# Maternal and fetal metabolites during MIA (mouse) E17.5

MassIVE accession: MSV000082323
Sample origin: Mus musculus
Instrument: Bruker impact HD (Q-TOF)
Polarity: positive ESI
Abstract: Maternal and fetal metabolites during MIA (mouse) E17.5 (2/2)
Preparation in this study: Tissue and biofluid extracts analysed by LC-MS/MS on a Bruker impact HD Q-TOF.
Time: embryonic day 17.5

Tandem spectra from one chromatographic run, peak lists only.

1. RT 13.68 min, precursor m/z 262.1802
ms2 <- data.frame(masses = c(109.1044, 136.0996, 147.0797, 147.8370, 148.0896, 164.0842, 184.1159, 189.0874, 233.0040, 262.1824),
  heights = c(6, 10, 6, 9, 6, 6, 6, 8, 5, 100))

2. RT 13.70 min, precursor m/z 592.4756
ms2 <- data.frame(masses = c(202.1227, 310.3095, 327.3391, 574.4277, 576.4411, 577.4476, 589.3544, 589.4489, 590.4721, 592.4736),
  heights = c(13, 9, 7, 8, 34, 14, 7, 13, 34, 100))

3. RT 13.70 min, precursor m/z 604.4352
ms2 <- data.frame(masses = c(161.0568, 279.2340, 295.1247, 561.4178, 562.4177, 576.4340, 601.4355, 601.4802, 602.4628, 604.4371),
  heights = c(8, 7, 7, 18, 7, 15, 7, 15, 18, 100))

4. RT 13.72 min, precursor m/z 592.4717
ms2 <- data.frame(masses = c(142.9380, 202.1217, 308.1280, 548.4092, 574.4327, 576.4393, 577.4481, 589.4428, 590.4741, 592.4728),
  heights = c(7, 12, 6, 9, 8, 22, 17, 6, 53, 100))

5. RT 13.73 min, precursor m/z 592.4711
ms2 <- data.frame(masses = c(142.9384, 202.1263, 310.3117, 548.4086, 574.4327, 576.4391, 577.4424, 589.4388, 590.4756, 592.4739),
  heights = c(6, 11, 8, 5, 5, 30, 11, 5, 89, 100))

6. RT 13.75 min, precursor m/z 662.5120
ms2 <- data.frame(masses = c(149.0966, 206.0803, 248.1304, 439.2041, 644.5087, 645.5092, 646.4944, 659.5046, 659.5392, 662.5168),
  heights = c(19, 12, 58, 12, 66, 37, 15, 18, 14, 100))

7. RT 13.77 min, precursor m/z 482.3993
ms2 <- data.frame(masses = c(87.0430, 148.0741, 174.0868, 176.1060, 190.1214, 202.1209, 218.1545, 219.1546, 480.5141, 482.4020),
  heights = c(4, 4, 5, 5, 4, 7, 100, 19, 13, 20))

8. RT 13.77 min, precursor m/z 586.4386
ms2 <- data.frame(masses = c(250.0606, 306.1255, 362.1855, 363.1913, 418.2527, 419.2533, 474.3123, 475.3187, 530.3738, 586.4380),
  heights = c(14, 22, 31, 15, 49, 15, 82, 30, 51, 100))

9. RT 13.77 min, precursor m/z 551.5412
ms2 <- data.frame(masses = c(97.1019, 119.0868, 187.1469, 197.1315, 460.3687, 487.4957, 505.4977, 511.2925, 527.9964, 551.5417),
  heights = c(58, 63, 37, 41, 76, 53, 100, 66, 77, 74))

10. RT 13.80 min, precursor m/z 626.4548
ms2 <- data.frame(masses = c(172.0746, 173.0817, 188.1081, 201.1145, 202.1204, 216.1382, 217.1446, 310.1413, 409.3066, 626.4564),
  heights = c(6, 7, 5, 62, 13, 100, 29, 6, 13, 21))

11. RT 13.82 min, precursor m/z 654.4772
ms2 <- data.frame(masses = c(418.2445, 419.2417, 474.3114, 530.3744, 531.3787, 586.4385, 587.4478, 602.4525, 651.4960, 652.4958),
  heights = c(36, 19, 58, 28, 29, 100, 29, 24, 49, 38))

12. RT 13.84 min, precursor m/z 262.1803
ms2 <- data.frame(masses = c(122.0612, 186.9964, 205.1280, 221.1768, 227.1425, 240.1263, 243.1379, 247.1567, 260.2350, 262.1781),
  heights = c(4, 3, 4, 4, 4, 4, 5, 4, 4, 100))

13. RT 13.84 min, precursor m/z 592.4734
ms2 <- data.frame(masses = c(142.9388, 188.1033, 202.1245, 548.4116, 549.4121, 576.4424, 577.4506, 578.4459, 590.4727, 592.4739),
  heights = c(6, 4, 9, 9, 5, 33, 16, 4, 41, 100))

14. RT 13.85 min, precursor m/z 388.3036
ms2 <- data.frame(masses = c(86.1058, 130.0693, 149.0281, 176.0457, 182.0453, 232.1171, 341.1949, 345.2389, 386.3008, 388.3028),
  heights = c(1, 2, 1, 2, 1, 2, 2, 1, 1, 100))

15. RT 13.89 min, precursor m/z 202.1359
ms2 <- data.frame(masses = c(82.9428, 97.0645, 106.0643, 120.0571, 122.0513, 145.9908, 162.9531, 179.9782, 196.9689, 202.1335),
  heights = c(10, 8, 32, 100, 8, 10, 9, 10, 10, 69))

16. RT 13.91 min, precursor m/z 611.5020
ms2 <- data.frame(masses = c(165.0916, 263.1607, 298.2666, 305.1027, 384.2955, 511.4141, 609.2991, 609.3401, 609.4596, 611.5013),
  heights = c(4, 8, 3, 3, 4, 5, 4, 11, 4, 100))

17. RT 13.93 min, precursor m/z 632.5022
ms2 <- data.frame(masses = c(151.0737, 202.1227, 204.0161, 307.2593, 338.1745, 562.4565, 616.4655, 629.5927, 630.4856, 632.5008),
  heights = c(13, 32, 18, 14, 16, 23, 14, 14, 33, 100))

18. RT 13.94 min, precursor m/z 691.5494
ms2 <- data.frame(masses = c(87.0450, 353.2686, 360.2163, 415.2764, 426.2580, 688.5918, 689.4377, 689.5213, 689.5866, 691.5497),
  heights = c(3, 4, 3, 4, 2, 2, 6, 5, 3, 100))

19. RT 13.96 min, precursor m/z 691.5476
ms2 <- data.frame(masses = c(117.0872, 161.1324, 215.8697, 415.2901, 688.5373, 689.4774, 689.5192, 689.6198, 689.9668, 691.5492),
  heights = c(5, 7, 4, 5, 17, 7, 7, 5, 6, 100))

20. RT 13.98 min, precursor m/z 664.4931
ms2 <- data.frame(masses = c(151.0757, 177.1293, 202.1243, 616.4764, 617.4816, 631.4798, 646.4816, 661.5290, 662.4651, 664.4902),
  heights = c(10, 12, 21, 16, 10, 16, 11, 20, 19, 100))

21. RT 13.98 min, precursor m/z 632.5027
ms2 <- data.frame(masses = c(151.0741, 174.0915, 202.1231, 203.1352, 216.1357, 307.2700, 617.4730, 629.5208, 630.4868, 632.5036),
  heights = c(7, 5, 25, 6, 8, 5, 8, 6, 9, 100))

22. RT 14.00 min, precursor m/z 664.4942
ms2 <- data.frame(masses = c(151.0737, 202.1226, 496.2769, 607.3876, 618.4496, 646.4882, 661.5330, 662.4108, 662.5095, 664.4946),
  heights = c(9, 34, 7, 8, 11, 10, 13, 7, 12, 100))

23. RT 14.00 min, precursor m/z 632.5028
ms2 <- data.frame(masses = c(202.1212, 204.1404, 218.1495, 297.1523, 324.1663, 415.3619, 616.4727, 629.5131, 630.4845, 632.5030),
  heights = c(20, 7, 6, 6, 9, 6, 8, 8, 16, 100))

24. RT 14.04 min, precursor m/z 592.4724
ms2 <- data.frame(masses = c(188.1080, 202.1225, 216.1393, 217.1446, 263.2378, 548.4100, 549.4128, 576.4420, 577.4440, 592.4719),
  heights = c(2, 8, 2, 3, 1, 4, 2, 12, 5, 100))

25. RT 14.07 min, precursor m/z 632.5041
ms2 <- data.frame(masses = c(135.0850, 202.1248, 216.1412, 217.1473, 615.5488, 616.4637, 629.4697, 629.5507, 630.4911, 632.5024),
  heights = c(12, 22, 20, 14, 12, 15, 20, 12, 64, 100))

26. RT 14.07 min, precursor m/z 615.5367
ms2 <- data.frame(masses = c(151.0749, 160.0733, 188.1064, 202.1210, 588.4512, 600.4387, 602.4617, 612.5055, 613.5143, 615.5406),
  heights = c(23, 25, 30, 53, 25, 27, 49, 77, 65, 100))

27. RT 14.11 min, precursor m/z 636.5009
ms2 <- data.frame(masses = c(178.1225, 201.1158, 202.1199, 216.1362, 217.1421, 416.3566, 417.3566, 633.5052, 634.5155, 636.5006),
  heights = c(9, 15, 7, 8, 12, 24, 8, 35, 14, 100))

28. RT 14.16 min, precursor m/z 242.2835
ms2 <- data.frame(masses = c(121.0652, 132.9648, 134.0720, 139.1165, 179.9813, 201.9116, 217.9628, 224.1630, 229.7551, 242.2872),
  heights = c(7, 10, 13, 9, 11, 17, 8, 9, 14, 100))

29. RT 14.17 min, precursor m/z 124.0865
ms2 <- data.frame(masses = c(123.0923, 123.8863, 123.9649, 124.0868),
  heights = c(11, 4, 17, 100))

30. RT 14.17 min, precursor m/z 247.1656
ms2 <- data.frame(masses = c(123.0801, 124.0383, 124.0858, 125.0903, 137.9892, 165.0984, 181.9804, 188.1059, 206.1413, 247.1660),
  heights = c(7, 7, 100, 10, 8, 7, 9, 7, 14, 25))
